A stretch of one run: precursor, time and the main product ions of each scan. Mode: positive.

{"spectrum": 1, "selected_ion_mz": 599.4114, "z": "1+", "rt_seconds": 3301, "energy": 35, "ms2": [[221.0953, 20], [222.2225, 10], [300.2954, 8], [353.3912, 6], [365.3367, 9], [366.4211, 8], [379.3091, 6], [393.2912, 8], [443.2694, 7], [507.1282, 6], [508.3330, 45], [509.4752, 100], [521.2479, 10], [527.2724, 6], [547.2482, 6], [565.4468, 13], [582.8140, 21], [583.5109, 75]]}

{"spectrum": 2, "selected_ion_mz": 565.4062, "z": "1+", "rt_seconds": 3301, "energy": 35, "ms2": [[213.2478, 10], [221.2637, 52], [277.3152, 10], [287.2092, 9], [291.3592, 11], [301.3256, 10], [329.2426, 17], [331.3235, 13], [357.3575, 40], [385.3332, 32], [407.4811, 12], [459.3409, 10], [465.5710, 9], [473.4333, 55], [485.3618, 18], [509.4576, 19], [529.4853, 10], [547.4096, 100]]}

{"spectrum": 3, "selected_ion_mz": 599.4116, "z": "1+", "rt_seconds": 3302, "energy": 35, "ms2": [[207.1873, 5], [209.1316, 6], [221.1511, 24], [233.1299, 5], [281.2336, 5], [365.2844, 6], [373.3599, 4], [377.3240, 6], [391.3903, 10], [441.3191, 8], [489.5091, 5], [493.1848, 5], [507.3113, 100], [508.4193, 23], [563.3525, 6], [564.3914, 4], [581.4004, 40], [582.5233, 15]]}

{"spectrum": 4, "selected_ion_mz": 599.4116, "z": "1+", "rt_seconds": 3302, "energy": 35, "ms2": [[209.2629, 8], [221.0871, 25], [222.2449, 8], [364.2951, 8], [365.2908, 8], [377.2474, 13], [378.3411, 7], [391.3954, 10], [419.2809, 6], [441.4070, 12], [442.3250, 8], [494.3585, 7], [507.3121, 93], [508.3992, 100], [563.4210, 9], [564.5510, 16], [581.4424, 87], [582.4797, 87]]}

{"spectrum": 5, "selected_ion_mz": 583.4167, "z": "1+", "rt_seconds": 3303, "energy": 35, "ms2": [[207.2131, 6], [209.2327, 6], [221.2418, 25], [247.0629, 5], [283.0757, 6], [287.2620, 7], [301.2848, 6], [375.2669, 12], [377.2408, 9], [385.4057, 6], [403.3309, 9], [425.4066, 14], [477.4003, 9], [490.8302, 9], [491.4636, 91], [509.2796, 6], [547.4069, 12], [565.3729, 100]]}

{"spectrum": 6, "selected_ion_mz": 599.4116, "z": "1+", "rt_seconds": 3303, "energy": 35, "ms2": [[221.1070, 14], [222.1377, 16], [223.2511, 9], [353.4312, 7], [366.3365, 7], [375.2877, 8], [379.3358, 11], [392.4604, 8], [442.7745, 8], [495.3496, 7], [507.5914, 14], [508.5173, 73], [509.4364, 100], [521.3284, 14], [565.0402, 11], [565.6826, 14], [582.6195, 40], [583.4217, 92]]}

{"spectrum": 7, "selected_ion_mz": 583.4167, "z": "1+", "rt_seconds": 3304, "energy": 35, "ms2": [[221.1785, 23], [232.9680, 9], [358.3384, 9], [371.3319, 11], [375.4315, 9], [376.2910, 8], [385.4245, 6], [386.3701, 6], [490.6615, 5], [491.6578, 29], [492.4296, 76], [500.3994, 5], [504.4464, 10], [510.4004, 6], [548.3182, 14], [565.8469, 16], [566.4566, 100], [567.2813, 12]]}

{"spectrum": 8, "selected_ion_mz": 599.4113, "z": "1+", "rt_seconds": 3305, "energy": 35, "ms2": [[221.1291, 17], [233.2554, 6], [281.2491, 4], [299.1831, 5], [364.3610, 5], [365.3387, 4], [377.3300, 6], [391.3455, 6], [441.4979, 6], [489.4736, 5], [493.2353, 4], [507.3629, 100], [508.4619, 27], [563.3222, 6], [581.4458, 37], [582.5209, 14]]}

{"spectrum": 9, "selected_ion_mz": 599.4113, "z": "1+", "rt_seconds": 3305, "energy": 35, "ms2": [[209.2352, 6], [221.1124, 24], [222.2122, 7], [364.3262, 5], [365.3322, 6], [377.2035, 7], [378.3522, 6], [391.3015, 7], [392.2819, 6], [441.3591, 6], [442.3203, 6], [494.3813, 5], [507.3262, 56], [508.3693, 100], [563.3115, 6], [564.3807, 12], [581.4440, 44], [582.4339, 70]]}

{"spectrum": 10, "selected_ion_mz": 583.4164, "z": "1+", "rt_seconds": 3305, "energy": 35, "ms2": [[207.0079, 7], [209.2290, 10], [221.1351, 30], [247.2145, 7], [291.1671, 5], [357.2738, 7], [375.3788, 12], [377.2394, 7], [385.4206, 5], [403.2078, 7], [425.4000, 13], [477.4729, 7], [490.8597, 13], [491.4832, 100], [527.3555, 7], [547.5165, 13], [564.8889, 18], [565.5008, 84]]}

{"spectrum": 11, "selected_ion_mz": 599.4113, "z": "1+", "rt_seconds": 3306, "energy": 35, "ms2": [[209.2647, 5], [221.1753, 15], [222.1822, 9], [223.2621, 6], [237.3008, 5], [365.3221, 5], [366.3691, 7], [378.4318, 7], [442.4415, 5], [443.3544, 5], [491.3240, 7], [495.4050, 6], [508.4465, 48], [509.3948, 100], [521.2934, 8], [565.2039, 15], [582.3646, 10], [583.3951, 82]]}

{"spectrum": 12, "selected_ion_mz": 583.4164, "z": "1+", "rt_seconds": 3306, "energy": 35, "ms2": [[207.1208, 7], [221.1872, 14], [222.1718, 8], [371.2729, 7], [376.3327, 7], [377.2839, 5], [386.2412, 6], [403.4651, 6], [425.2219, 7], [426.4296, 11], [438.2702, 6], [491.4626, 29], [492.3691, 90], [504.4180, 12], [528.3202, 8], [548.3519, 9], [566.3841, 100], [567.3749, 9]]}

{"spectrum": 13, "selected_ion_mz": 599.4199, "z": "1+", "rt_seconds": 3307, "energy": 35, "ms2": [[209.2657, 4], [221.1273, 19], [233.1606, 5], [281.2380, 6], [364.3214, 4], [365.3419, 5], [377.2682, 5], [441.2942, 8], [493.2951, 5], [507.3852, 100], [508.4432, 19], [563.5777, 9], [581.3666, 42], [582.5063, 14]]}

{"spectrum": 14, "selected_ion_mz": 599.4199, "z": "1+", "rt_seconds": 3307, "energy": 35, "ms2": [[203.2202, 4], [221.2357, 18], [222.2219, 6], [352.2110, 4], [364.2592, 4], [365.3589, 5], [377.4442, 5], [392.3559, 5], [441.2952, 5], [442.3117, 7], [494.3743, 4], [506.8207, 4], [507.4277, 39], [508.4195, 100], [520.4843, 6], [564.5009, 12], [581.3546, 23], [582.4876, 65]]}

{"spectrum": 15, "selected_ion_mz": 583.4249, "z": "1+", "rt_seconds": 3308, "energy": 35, "ms2": [[221.1626, 26], [247.2650, 6], [275.2736, 7], [299.2352, 7], [349.4246, 6], [357.2737, 8], [375.4000, 11], [377.3588, 9], [385.4427, 6], [399.2432, 6], [403.4348, 7], [425.3421, 12], [477.3505, 8], [490.9090, 16], [491.5303, 100], [509.2617, 7], [547.5020, 12], [565.3156, 89]]}

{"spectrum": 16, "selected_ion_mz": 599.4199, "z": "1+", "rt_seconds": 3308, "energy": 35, "ms2": [[209.1972, 7], [221.1327, 14], [222.1377, 11], [223.2841, 6], [236.2597, 5], [275.1807, 5], [300.3301, 5], [360.4286, 5], [392.3005, 5], [443.3810, 7], [507.5020, 6], [508.4919, 52], [509.3809, 100], [521.1689, 11], [547.4945, 5], [565.3394, 14], [582.9409, 30], [583.5542, 85]]}

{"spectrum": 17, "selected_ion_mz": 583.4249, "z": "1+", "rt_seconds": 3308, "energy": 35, "ms2": [[221.2549, 18], [233.2340, 7], [247.1327, 6], [352.2975, 8], [359.2908, 6], [375.4539, 6], [378.3350, 10], [391.3813, 6], [426.3594, 11], [478.4108, 8], [491.3604, 33], [492.3730, 96], [504.3588, 10], [510.4097, 8], [528.4279, 10], [548.3269, 9], [566.4217, 100], [567.3919, 14]]}

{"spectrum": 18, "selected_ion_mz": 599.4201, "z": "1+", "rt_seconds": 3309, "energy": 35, "ms2": [[209.2007, 5], [221.1174, 16], [299.1480, 5], [359.4442, 4], [365.2440, 4], [377.2582, 6], [391.4289, 7], [441.4383, 7], [489.4405, 4], [493.3707, 7], [507.3239, 100], [508.3122, 25], [563.5775, 6], [581.3474, 37], [582.5057, 13]]}

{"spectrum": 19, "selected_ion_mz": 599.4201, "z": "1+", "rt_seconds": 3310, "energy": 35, "ms2": [[207.2094, 6], [221.1561, 23], [222.1814, 8], [233.1666, 5], [237.2811, 6], [247.0364, 5], [365.3613, 5], [377.2733, 7], [378.3270, 6], [391.2563, 8], [441.2984, 5], [442.3958, 5], [507.3526, 69], [508.3105, 100], [563.3694, 7], [564.3789, 14], [581.3930, 45], [582.3843, 73]]}

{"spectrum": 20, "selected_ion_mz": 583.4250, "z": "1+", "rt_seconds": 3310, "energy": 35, "ms2": [[207.2119, 5], [209.1144, 6], [221.1335, 20], [223.1560, 5], [247.1179, 6], [283.2893, 5], [287.2108, 5], [365.3683, 6], [375.2899, 13], [377.2757, 7], [385.2363, 6], [425.3739, 14], [477.1474, 8], [491.3560, 100], [509.3195, 5], [527.4422, 7], [547.4185, 11], [565.3850, 74]]}

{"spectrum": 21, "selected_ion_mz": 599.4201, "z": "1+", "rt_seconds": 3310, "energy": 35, "ms2": [[209.1920, 5], [221.2261, 12], [222.1385, 11], [223.2708, 5], [235.2792, 5], [237.2470, 4], [300.2661, 5], [365.3870, 4], [378.2518, 4], [379.3130, 5], [442.4097, 5], [443.3437, 6], [507.7639, 12], [508.5381, 55], [509.4557, 94], [527.4106, 4], [565.3596, 13], [583.3480, 100]]}

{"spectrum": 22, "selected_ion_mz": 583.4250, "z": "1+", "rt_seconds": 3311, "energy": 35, "ms2": [[221.1215, 20], [222.2114, 9], [325.3976, 7], [366.3303, 6], [376.3073, 7], [378.3784, 9], [392.3489, 7], [425.3125, 6], [426.4412, 9], [478.4072, 7], [491.5079, 26], [492.4392, 94], [504.5207, 10], [510.2847, 8], [528.3130, 7], [548.4556, 11], [566.3851, 100], [567.2001, 15]]}

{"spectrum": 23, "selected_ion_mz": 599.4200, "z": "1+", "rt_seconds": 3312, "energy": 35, "ms2": [[209.0870, 7], [221.1464, 17], [233.1911, 6], [365.3478, 4], [377.2603, 6], [391.4496, 5], [441.2295, 8], [493.2929, 6], [507.3528, 100], [508.3842, 17], [563.5119, 7], [581.4353, 41], [582.5531, 16]]}

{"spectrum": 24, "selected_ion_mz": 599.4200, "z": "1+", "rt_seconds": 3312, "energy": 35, "ms2": [[207.1973, 5], [221.1588, 23], [222.1924, 9], [233.0164, 5], [299.2272, 7], [365.3145, 7], [377.3059, 8], [378.3770, 7], [391.3896, 6], [392.3669, 6], [441.4006, 7], [442.4433, 8], [507.4001, 55], [508.3210, 100], [520.2967, 6], [564.4676, 13], [581.4048, 32], [582.3795, 63]]}

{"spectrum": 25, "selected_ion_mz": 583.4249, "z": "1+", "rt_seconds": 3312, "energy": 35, "ms2": [[209.2682, 5], [221.1151, 17], [223.2153, 5], [247.2726, 6], [275.2316, 6], [287.2784, 4], [301.3571, 5], [357.4214, 5], [375.2126, 10], [377.2471, 6], [399.4065, 4], [403.4272, 5], [425.2865, 15], [491.3306, 100], [509.5007, 6], [547.4544, 8], [564.8278, 12], [565.5351, 59]]}

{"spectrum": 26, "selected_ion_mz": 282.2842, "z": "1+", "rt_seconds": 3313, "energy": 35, "ms2": [[95.0221, 5], [109.1335, 5], [128.0702, 4], [134.0317, 9], [135.1684, 7], [149.1330, 8], [151.1405, 4], [163.1864, 7], [170.1177, 5], [191.1971, 4], [198.2029, 5], [212.2679, 4], [247.2130, 82], [265.2653, 100]]}

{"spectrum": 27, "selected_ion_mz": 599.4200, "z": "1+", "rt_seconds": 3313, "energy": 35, "ms2": [[221.1615, 14], [222.1199, 9], [223.1485, 8], [235.2894, 5], [366.3651, 5], [377.2451, 5], [378.4271, 5], [392.2460, 5], [393.3281, 7], [443.1873, 6], [507.2808, 5], [508.4942, 52], [509.4683, 84], [521.3767, 10], [527.4062, 6], [565.4094, 13], [582.6823, 12], [583.3769, 100]]}

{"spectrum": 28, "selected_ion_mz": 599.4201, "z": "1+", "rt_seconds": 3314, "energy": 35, "ms2": [[209.1552, 6], [221.0718, 20], [233.1836, 6], [281.1704, 4], [299.3308, 5], [364.2577, 5], [365.2863, 6], [377.2255, 6], [391.2944, 7], [401.3089, 4], [431.3500, 5], [441.3698, 7], [507.3246, 100], [508.4567, 23], [563.3036, 8], [581.3848, 42], [582.4161, 15]]}

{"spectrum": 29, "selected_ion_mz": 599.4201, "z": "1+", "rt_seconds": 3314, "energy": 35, "ms2": [[209.1538, 7], [221.2039, 24], [222.1804, 8], [365.3727, 6], [374.3846, 5], [377.2850, 7], [378.2162, 7], [391.3228, 5], [392.3044, 5], [441.3154, 5], [442.2947, 7], [494.4483, 6], [507.3473, 46], [508.3492, 100], [520.2553, 8], [564.4011, 14], [581.5356, 34], [582.4641, 73]]}

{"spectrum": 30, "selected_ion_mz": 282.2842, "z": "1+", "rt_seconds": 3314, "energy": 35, "ms2": [[95.0317, 4], [128.0383, 5], [134.0305, 5], [135.1687, 6], [163.1247, 8], [177.2304, 5], [184.1031, 4], [191.1999, 5], [198.2171, 4], [247.2808, 82], [265.2438, 100]]}

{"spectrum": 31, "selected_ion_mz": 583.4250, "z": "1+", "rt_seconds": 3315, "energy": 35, "ms2": [[209.1542, 7], [221.1966, 20], [301.3454, 5], [364.2559, 5], [375.3834, 10], [377.2876, 11], [379.3575, 6], [385.3704, 6], [399.2443, 5], [403.3438, 7], [425.4897, 12], [443.3913, 6], [477.3958, 6], [491.3667, 100], [509.3512, 6], [527.2953, 6], [547.3203, 11], [565.3354, 81]]}

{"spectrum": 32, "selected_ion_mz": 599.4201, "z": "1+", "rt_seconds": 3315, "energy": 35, "ms2": [[221.1633, 17], [222.1740, 17], [223.2759, 10], [287.3598, 7], [366.4238, 7], [378.4097, 8], [379.3153, 6], [380.2445, 6], [443.2017, 9], [491.5505, 7], [507.5606, 14], [508.5315, 65], [509.3541, 100], [521.3887, 10], [565.5377, 10], [581.5062, 6], [582.6395, 35], [583.5312, 82]]}

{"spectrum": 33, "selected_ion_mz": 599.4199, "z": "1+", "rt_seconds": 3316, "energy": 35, "ms2": [[221.1601, 22], [233.2362, 5], [247.1427, 6], [281.2245, 5], [299.2494, 8], [365.3772, 6], [377.3575, 10], [391.3427, 8], [415.1390, 5], [417.3443, 5], [431.3774, 6], [441.3625, 8], [493.2794, 6], [507.2944, 100], [508.4283, 28], [563.3728, 8], [581.4169, 44], [582.5097, 13]]}

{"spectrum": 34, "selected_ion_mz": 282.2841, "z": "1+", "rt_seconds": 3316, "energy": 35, "ms2": [[95.0835, 5], [109.0720, 4], [135.1250, 7], [177.2036, 6], [191.2059, 4], [247.2169, 84], [265.2314, 100]]}

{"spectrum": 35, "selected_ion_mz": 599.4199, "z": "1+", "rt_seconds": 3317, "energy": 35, "ms2": [[209.2472, 8], [221.1418, 26], [222.2027, 10], [287.3218, 7], [352.3839, 7], [364.3318, 12], [377.2363, 12], [378.2938, 7], [441.3677, 9], [442.2780, 8], [506.8441, 9], [507.5754, 100], [508.3722, 85], [520.3367, 9], [563.4042, 9], [564.4781, 17], [581.4031, 59], [582.4578, 80]]}

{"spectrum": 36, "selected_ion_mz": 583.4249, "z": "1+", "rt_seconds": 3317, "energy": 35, "ms2": [[167.1711, 5], [209.0934, 7], [221.1438, 22], [287.2763, 7], [289.1739, 5], [357.1901, 5], [364.3126, 5], [375.3801, 11], [377.2873, 9], [379.1587, 6], [399.3101, 8], [403.2939, 5], [425.3980, 12], [443.2595, 6], [477.3042, 9], [491.3677, 100], [547.4484, 15], [565.3570, 93]]}

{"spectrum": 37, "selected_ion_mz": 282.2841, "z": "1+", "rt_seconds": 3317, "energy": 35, "ms2": [[150.1879, 6], [164.1974, 4], [248.2490, 87], [266.2148, 100]]}

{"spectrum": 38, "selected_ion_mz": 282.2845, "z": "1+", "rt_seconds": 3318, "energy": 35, "ms2": [[95.0904, 6], [109.0049, 6], [111.0514, 5], [135.0958, 8], [137.1555, 4], [149.1128, 9], [163.2121, 8], [170.1419, 5], [177.1318, 7], [191.2029, 6], [198.2083, 5], [212.2433, 5], [247.2234, 90], [265.2292, 100], [266.2671, 18]]}

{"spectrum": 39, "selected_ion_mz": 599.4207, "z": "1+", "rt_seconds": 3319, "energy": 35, "ms2": [[209.2520, 5], [221.1725, 19], [233.2159, 5], [281.3391, 4], [299.2435, 5], [364.3115, 4], [365.3286, 6], [377.3260, 9], [391.3242, 5], [431.3311, 5], [441.3409, 7], [493.3556, 5], [507.3720, 100], [563.3708, 8], [581.4266, 45]]}

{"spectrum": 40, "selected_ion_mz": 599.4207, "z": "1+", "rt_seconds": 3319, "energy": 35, "ms2": [[209.2035, 8], [221.1416, 29], [222.1504, 11], [233.2743, 8], [299.2053, 7], [365.3139, 9], [377.3236, 12], [378.3540, 8], [391.3013, 11], [392.3748, 7], [441.3785, 8], [442.3893, 7], [507.3931, 67], [508.3683, 100], [563.3743, 8], [564.3544, 19], [581.4243, 57], [582.3786, 90]]}

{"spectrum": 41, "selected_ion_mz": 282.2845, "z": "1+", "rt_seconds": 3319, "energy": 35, "ms2": [[150.1451, 5], [266.1973, 100]]}

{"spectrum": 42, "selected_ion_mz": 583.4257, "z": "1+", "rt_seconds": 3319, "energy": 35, "ms2": [[221.2210, 17], [223.1997, 5], [235.2832, 5], [247.2135, 5], [261.1865, 5], [331.3616, 5], [357.3533, 5], [375.2852, 10], [377.3544, 9], [385.4471, 5], [399.4780, 5], [425.4011, 10], [431.3339, 5], [477.0850, 7], [491.3483, 100], [509.3906, 5], [547.5770, 9], [565.3831, 81]]}

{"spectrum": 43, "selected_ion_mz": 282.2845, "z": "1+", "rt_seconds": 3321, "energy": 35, "ms2": [[95.1266, 5], [109.0366, 6], [123.0927, 4], [125.0558, 4], [149.0864, 12], [151.1558, 5], [163.1276, 10], [177.1216, 6], [184.2073, 5], [191.1971, 6], [247.2367, 92], [265.2383, 100], [266.2836, 20]]}

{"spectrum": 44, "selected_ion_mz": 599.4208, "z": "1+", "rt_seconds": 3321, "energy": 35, "ms2": [[209.2300, 5], [221.2141, 18], [233.2173, 5], [247.2266, 4], [281.2202, 4], [299.2990, 7], [365.3860, 5], [377.2616, 9], [391.3506, 6], [417.3188, 5], [431.2861, 7], [441.3727, 7], [493.2354, 4], [507.3279, 100], [563.4532, 10], [581.4138, 49]]}

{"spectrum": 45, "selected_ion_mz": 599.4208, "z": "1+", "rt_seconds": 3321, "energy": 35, "ms2": [[209.2438, 6], [221.1784, 23], [222.1562, 8], [233.1647, 6], [299.2574, 6], [365.4037, 9], [377.3107, 11], [378.2472, 8], [391.3011, 6], [392.2743, 6], [441.3851, 6], [442.3854, 7], [507.3159, 48], [508.3937, 100], [563.4933, 8], [564.4615, 14], [581.4229, 44], [582.4156, 70]]}

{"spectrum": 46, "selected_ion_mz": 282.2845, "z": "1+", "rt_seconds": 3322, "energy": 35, "ms2": [[135.1377, 4], [136.1636, 5], [150.1930, 6], [178.2034, 4], [192.2095, 4], [248.2614, 82], [266.2009, 100]]}

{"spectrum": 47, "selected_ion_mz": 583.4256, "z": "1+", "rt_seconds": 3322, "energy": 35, "ms2": [[209.1694, 5], [221.1873, 17], [261.1172, 5], [285.2469, 5], [299.2683, 5], [301.2983, 7], [357.2561, 7], [375.2383, 10], [377.3154, 6], [385.4340, 5], [403.3262, 5], [415.3673, 4], [425.4115, 10], [477.4016, 7], [491.3839, 100], [509.3828, 6], [547.5127, 9], [565.4717, 81]]}

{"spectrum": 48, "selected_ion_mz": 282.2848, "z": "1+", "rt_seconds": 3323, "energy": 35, "ms2": [[95.0906, 4], [97.1270, 5], [111.1029, 5], [123.0863, 4], [128.1326, 4], [135.1270, 8], [149.1855, 9], [151.1983, 5], [155.9364, 4], [226.2725, 5], [247.2548, 86], [265.1949, 100], [266.2738, 16]]}

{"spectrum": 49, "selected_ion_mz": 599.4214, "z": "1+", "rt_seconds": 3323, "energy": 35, "ms2": [[209.1461, 7], [221.1677, 21], [233.1323, 5], [247.1108, 5], [281.3054, 5], [299.3102, 4], [359.3271, 5], [364.3380, 4], [365.3769, 5], [377.2328, 10], [391.4380, 8], [431.3115, 5], [441.4316, 8], [489.3264, 4], [493.3449, 5], [507.3385, 100], [563.4356, 13], [581.3729, 57]]}

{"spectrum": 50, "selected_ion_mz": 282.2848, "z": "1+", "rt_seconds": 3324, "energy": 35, "ms2": [[135.1292, 4], [149.1319, 4], [150.1920, 4], [164.1703, 4], [192.1622, 4], [248.2522, 86], [266.1991, 100]]}

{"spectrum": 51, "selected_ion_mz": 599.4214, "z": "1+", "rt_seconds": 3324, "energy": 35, "ms2": [[209.1970, 7], [221.1826, 22], [222.2397, 12], [299.1528, 7], [300.3212, 7], [365.3333, 11], [377.3380, 11], [378.2679, 8], [392.3000, 10], [432.2786, 6], [442.2975, 11], [507.4904, 57], [508.3428, 100], [520.2148, 8], [542.5264, 7], [564.3624, 14], [581.3932, 39], [582.4108, 88]]}

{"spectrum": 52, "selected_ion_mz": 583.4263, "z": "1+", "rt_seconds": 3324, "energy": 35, "ms2": [[195.1609, 7], [211.2425, 6], [221.1150, 20], [247.2451, 8], [249.2484, 11], [261.1746, 6], [299.3163, 7], [364.3387, 7], [365.2848, 8], [375.2548, 6], [377.3035, 12], [385.2963, 8], [399.3767, 6], [415.3458, 9], [477.4111, 7], [491.3889, 100], [547.5052, 13], [565.3795, 92]]}

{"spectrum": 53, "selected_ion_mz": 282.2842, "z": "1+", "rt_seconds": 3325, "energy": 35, "ms2": [[97.0917, 4], [109.1077, 5], [121.0998, 4], [135.1324, 8], [142.1125, 5], [149.1725, 10], [163.1141, 8], [184.0886, 5], [191.1492, 5], [198.2484, 5], [226.2341, 5], [247.2794, 91], [248.2754, 15], [265.1989, 100], [266.3162, 18]]}

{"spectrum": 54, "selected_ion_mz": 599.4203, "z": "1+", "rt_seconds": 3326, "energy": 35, "ms2": [[207.2138, 4], [209.2027, 6], [221.1246, 24], [233.2755, 6], [281.2910, 5], [299.1152, 6], [364.3732, 5], [377.2399, 11], [391.4330, 9], [417.4016, 4], [431.3872, 6], [441.4415, 8], [489.3804, 5], [493.4063, 4], [507.3511, 100], [541.4543, 5], [563.3250, 11], [581.3630, 62]]}

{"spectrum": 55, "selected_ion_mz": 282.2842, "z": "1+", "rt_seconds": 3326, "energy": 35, "ms2": [[135.1521, 4], [149.1957, 4], [150.1924, 5], [164.2025, 5], [192.1981, 4], [248.2230, 86], [266.1754, 100]]}

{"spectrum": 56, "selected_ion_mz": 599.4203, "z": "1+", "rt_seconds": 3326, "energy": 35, "ms2": [[221.1448, 23], [222.1823, 11], [237.2293, 6], [352.1437, 6], [377.4189, 6], [390.6814, 6], [392.3805, 7], [402.1554, 7], [432.2512, 7], [442.3615, 12], [507.4968, 35], [508.4727, 100], [520.4202, 8], [542.5087, 7], [544.3646, 6], [564.3806, 12], [581.7926, 31], [582.4579, 57]]}

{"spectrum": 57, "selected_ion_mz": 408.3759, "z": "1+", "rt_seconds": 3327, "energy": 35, "ms2": [[390.9765, 100]]}

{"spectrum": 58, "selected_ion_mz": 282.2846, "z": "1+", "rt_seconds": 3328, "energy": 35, "ms2": [[95.0856, 6], [109.1052, 5], [123.0390, 5], [128.1555, 5], [149.1170, 11], [156.1491, 4], [163.1578, 10], [184.1803, 5], [247.2919, 86], [265.2572, 100], [266.2902, 21]]}

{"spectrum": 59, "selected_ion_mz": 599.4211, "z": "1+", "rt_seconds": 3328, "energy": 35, "ms2": [[207.2239, 5], [209.2016, 6], [221.2188, 28], [233.1783, 6], [247.1467, 6], [299.3453, 6], [359.3939, 5], [364.3390, 7], [365.3533, 5], [377.2898, 9], [391.4470, 10], [431.3632, 5], [441.3198, 8], [493.3635, 6], [507.4377, 100], [541.4339, 6], [563.5046, 13], [581.3586, 65]]}

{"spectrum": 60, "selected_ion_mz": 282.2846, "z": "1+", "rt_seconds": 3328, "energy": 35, "ms2": [[135.1507, 6], [150.1461, 6], [248.2843, 77], [266.1825, 100]]}

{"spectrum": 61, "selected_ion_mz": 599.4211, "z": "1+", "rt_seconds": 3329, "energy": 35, "ms2": [[209.2010, 7], [221.1897, 25], [222.1620, 12], [237.2754, 6], [287.2743, 6], [377.2681, 9], [378.4171, 11], [391.2607, 8], [392.3600, 8], [432.2520, 6], [442.1912, 6], [490.4808, 6], [507.3304, 41], [508.3431, 100], [520.4811, 9], [564.4349, 10], [581.5693, 33], [582.4942, 81]]}

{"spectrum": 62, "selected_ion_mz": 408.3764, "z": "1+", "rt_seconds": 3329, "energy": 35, "ms2": [[390.9922, 100]]}

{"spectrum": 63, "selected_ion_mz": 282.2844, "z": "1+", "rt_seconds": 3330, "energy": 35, "ms2": [[109.0268, 4], [121.1538, 4], [123.1418, 4], [135.1202, 8], [149.0611, 8], [163.1553, 10], [177.2286, 6], [191.2449, 4], [247.2897, 84], [248.2621, 16], [265.1708, 100], [266.2270, 16]]}

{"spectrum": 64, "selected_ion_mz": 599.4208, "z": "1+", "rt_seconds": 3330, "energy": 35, "ms2": [[209.2614, 4], [221.2122, 23], [233.1783, 5], [281.3211, 5], [299.3647, 7], [364.2135, 4], [365.4197, 5], [377.3522, 9], [391.3665, 7], [419.3149, 5], [431.5287, 4], [441.3176, 8], [493.3262, 5], [507.3693, 100], [541.4975, 4], [563.3931, 10], [581.3682, 57]]}

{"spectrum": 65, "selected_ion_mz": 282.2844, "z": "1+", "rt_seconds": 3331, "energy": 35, "ms2": [[135.0947, 5], [164.1888, 5], [178.2218, 6], [192.2175, 5], [248.2430, 88], [265.2330, 5], [266.2579, 100]]}

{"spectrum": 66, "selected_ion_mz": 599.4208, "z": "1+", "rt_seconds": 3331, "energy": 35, "ms2": [[221.2446, 19], [222.2147, 8], [237.2782, 5], [299.3710, 7], [352.3336, 5], [365.3735, 6], [377.2872, 6], [378.3768, 5], [391.3497, 5], [392.2313, 9], [442.3926, 8], [490.3385, 5], [507.3083, 38], [508.2950, 100], [520.2975, 11], [564.4286, 9], [581.5837, 21], [582.4411, 70]]}

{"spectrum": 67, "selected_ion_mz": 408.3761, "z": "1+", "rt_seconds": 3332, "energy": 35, "ms2": [[390.9892, 100]]}

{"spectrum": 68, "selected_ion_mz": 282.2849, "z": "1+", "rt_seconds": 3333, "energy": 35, "ms2": [[95.1121, 5], [109.0745, 5], [111.1078, 6], [123.0221, 5], [128.1648, 5], [134.1369, 8], [135.1200, 7], [149.1271, 10], [163.1509, 8], [170.1378, 5], [177.1508, 6], [198.2253, 4], [212.2235, 4], [226.2357, 5], [247.2612, 83], [248.2875, 14], [265.1951, 100], [266.2580, 17]]}

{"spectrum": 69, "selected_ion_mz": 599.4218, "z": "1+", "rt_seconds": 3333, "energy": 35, "ms2": [[207.1800, 7], [221.1578, 26], [223.2240, 4], [247.1128, 5], [281.2582, 5], [299.3421, 5], [364.3324, 4], [365.3517, 5], [377.2542, 7], [391.4078, 8], [441.3799, 10], [507.3307, 100], [563.4813, 11], [581.3608, 57]]}

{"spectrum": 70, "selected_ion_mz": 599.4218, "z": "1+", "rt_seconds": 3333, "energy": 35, "ms2": [[221.2486, 22], [222.1866, 9], [247.0882, 6], [299.3177, 6], [352.3010, 6], [374.3213, 6], [378.4154, 6], [391.1996, 8], [392.1841, 8], [416.4848, 6], [419.4053, 5], [490.2952, 8], [507.3543, 35], [508.3980, 100], [520.5279, 14], [564.5952, 9], [581.7206, 12], [582.3940, 64]]}

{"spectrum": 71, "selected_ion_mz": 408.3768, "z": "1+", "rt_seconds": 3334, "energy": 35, "ms2": [[391.2261, 100]]}

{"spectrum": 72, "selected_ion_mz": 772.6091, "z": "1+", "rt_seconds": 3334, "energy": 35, "ms2": [[313.3112, 100], [337.1913, 67], [492.5922, 19], [493.3777, 23], [494.3724, 41], [499.3995, 11], [520.1393, 18], [521.5078, 14], [565.9108, 9], [575.4445, 79], [592.5898, 15], [593.4420, 18], [640.4516, 8], [709.4225, 9], [719.0386, 10], [737.0977, 10], [753.3875, 15], [754.6959, 30]]}

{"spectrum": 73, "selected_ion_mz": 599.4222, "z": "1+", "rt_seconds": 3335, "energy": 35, "ms2": [[209.2008, 5], [221.1306, 31], [233.2215, 5], [287.3444, 4], [289.3232, 5], [299.3549, 7], [364.3326, 6], [365.2708, 8], [377.2596, 9], [391.3918, 11], [441.3687, 9], [493.3112, 7], [507.3408, 100], [508.3932, 14], [563.3961, 9], [580.6166, 9], [581.3818, 51], [582.4012, 18]]}

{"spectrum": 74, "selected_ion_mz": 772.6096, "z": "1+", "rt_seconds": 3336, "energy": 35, "ms2": [[313.3669, 100], [337.3339, 64], [460.4661, 20], [474.3599, 19], [492.6010, 24], [493.5704, 23], [519.2610, 20], [520.3086, 18], [522.5126, 22], [523.1441, 13], [575.4705, 71], [593.2946, 39], [654.4311, 20], [672.6010, 14], [737.3815, 31], [753.8253, 14], [754.5397, 40], [755.2729, 15]]}

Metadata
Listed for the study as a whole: Physcomitrium patens, blank sample
Acquired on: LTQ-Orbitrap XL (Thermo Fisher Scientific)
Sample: organism: Physcomitrium patens; tissue: gametophore; treatment: 34S treatment; strain: Gransden
Data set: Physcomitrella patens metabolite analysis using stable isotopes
